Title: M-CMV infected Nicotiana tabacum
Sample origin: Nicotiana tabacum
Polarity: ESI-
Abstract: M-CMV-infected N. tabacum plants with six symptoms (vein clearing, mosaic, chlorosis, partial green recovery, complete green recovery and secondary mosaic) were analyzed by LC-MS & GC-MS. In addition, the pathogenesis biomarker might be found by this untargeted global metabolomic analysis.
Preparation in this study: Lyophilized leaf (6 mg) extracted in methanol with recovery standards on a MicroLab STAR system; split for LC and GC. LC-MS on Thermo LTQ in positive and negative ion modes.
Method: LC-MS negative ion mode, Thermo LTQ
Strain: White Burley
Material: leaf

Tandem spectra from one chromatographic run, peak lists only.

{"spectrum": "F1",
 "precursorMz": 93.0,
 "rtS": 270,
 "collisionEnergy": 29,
 "peakList": [[73.0, 2], [92.7, 1000]]}

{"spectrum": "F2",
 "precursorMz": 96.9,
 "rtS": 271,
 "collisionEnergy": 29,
 "peakList": [[52.7, 40], [96.7, 1000]]}

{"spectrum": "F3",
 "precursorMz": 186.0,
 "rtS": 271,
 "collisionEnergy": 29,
 "peakList": [[87.8, 37], [90.8, 149], [91.8, 167], [92.9, 199], [94.0, 33], [102.7, 42], [103.9, 57], [110.8, 34], [115.0, 50], [116.0, 229], [117.0, 110], [122.1, 92], [122.8, 180], [123.9, 378], [124.9, 280], [125.8, 32], [135.0, 66], [137.1, 34], [139.0, 46], [139.9, 36], [141.0, 259], [142.0, 89], [145.9, 108], [146.9, 393], [147.8, 266], [149.0, 108], [154.1, 68], [155.0, 65], [156.1, 42], [157.1, 36], [165.0, 36], [165.8, 317], [166.9, 1000], [167.9, 515], [168.9, 84], [186.2, 129]]}

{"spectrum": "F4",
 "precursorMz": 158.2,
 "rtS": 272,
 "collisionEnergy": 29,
 "peakList": [[112.9, 7], [158.0, 1000]]}

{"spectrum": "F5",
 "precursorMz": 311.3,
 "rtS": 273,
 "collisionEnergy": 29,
 "peakList": [[267.2, 709], [268.3, 109], [293.1, 1000], [294.2, 178]]}

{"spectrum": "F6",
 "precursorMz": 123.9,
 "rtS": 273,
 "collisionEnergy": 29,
 "peakList": [[59.7, 132], [61.7, 878], [79.6, 613], [90.8, 163], [92.9, 15], [96.0, 23], [103.7, 60], [104.8, 97], [105.8, 32], [107.9, 12], [123.8, 1000]]}

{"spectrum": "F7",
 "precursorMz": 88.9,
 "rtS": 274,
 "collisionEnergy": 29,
 "peakList": [[87.8, 213], [88.9, 1000]]}

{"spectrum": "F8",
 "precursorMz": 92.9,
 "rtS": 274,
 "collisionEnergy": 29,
 "peakList": [[72.9, 3], [92.8, 1000]]}

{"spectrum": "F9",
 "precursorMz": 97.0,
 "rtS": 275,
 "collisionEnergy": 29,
 "peakList": [[52.6, 34], [96.8, 1000]]}

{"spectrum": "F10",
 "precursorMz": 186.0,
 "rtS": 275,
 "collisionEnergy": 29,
 "peakList": [[72.9, 48], [88.9, 90], [90.0, 42], [90.9, 230], [91.9, 178], [92.9, 177], [93.8, 74], [103.9, 58], [111.0, 47], [115.3, 58], [116.0, 127], [116.8, 138], [120.9, 66], [121.8, 80], [122.8, 180], [123.9, 355], [124.8, 439], [135.0, 89], [136.0, 64], [136.9, 37], [139.8, 71], [141.0, 291], [141.9, 48], [145.9, 95], [146.8, 475], [147.8, 491], [148.9, 102], [153.9, 81], [154.9, 123], [155.9, 39], [164.8, 42], [165.9, 386], [166.8, 1000], [167.8, 457], [168.9, 49], [186.0, 141]]}

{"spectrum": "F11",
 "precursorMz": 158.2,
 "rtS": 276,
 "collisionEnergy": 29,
 "peakList": [[112.9, 9], [139.0, 6], [158.1, 1000]]}

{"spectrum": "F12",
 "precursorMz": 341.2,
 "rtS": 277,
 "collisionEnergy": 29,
 "peakList": [[124.9, 72], [155.0, 41], [170.8, 133], [185.1, 31], [190.8, 15], [192.9, 231], [197.1, 32], [201.0, 15], [203.2, 41], [209.1, 32], [211.1, 332], [212.1, 29], [221.1, 44], [222.3, 15], [225.2, 573], [226.2, 77], [227.0, 14], [243.1, 1000], [244.2, 105], [247.3, 14], [253.0, 123], [254.3, 28], [272.3, 87], [273.3, 31], [281.2, 15], [291.3, 449], [292.3, 72], [296.4, 15], [297.3, 20], [305.2, 123], [309.1, 95], [310.2, 17], [311.2, 33], [321.2, 20], [323.2, 150], [324.0, 23]]}
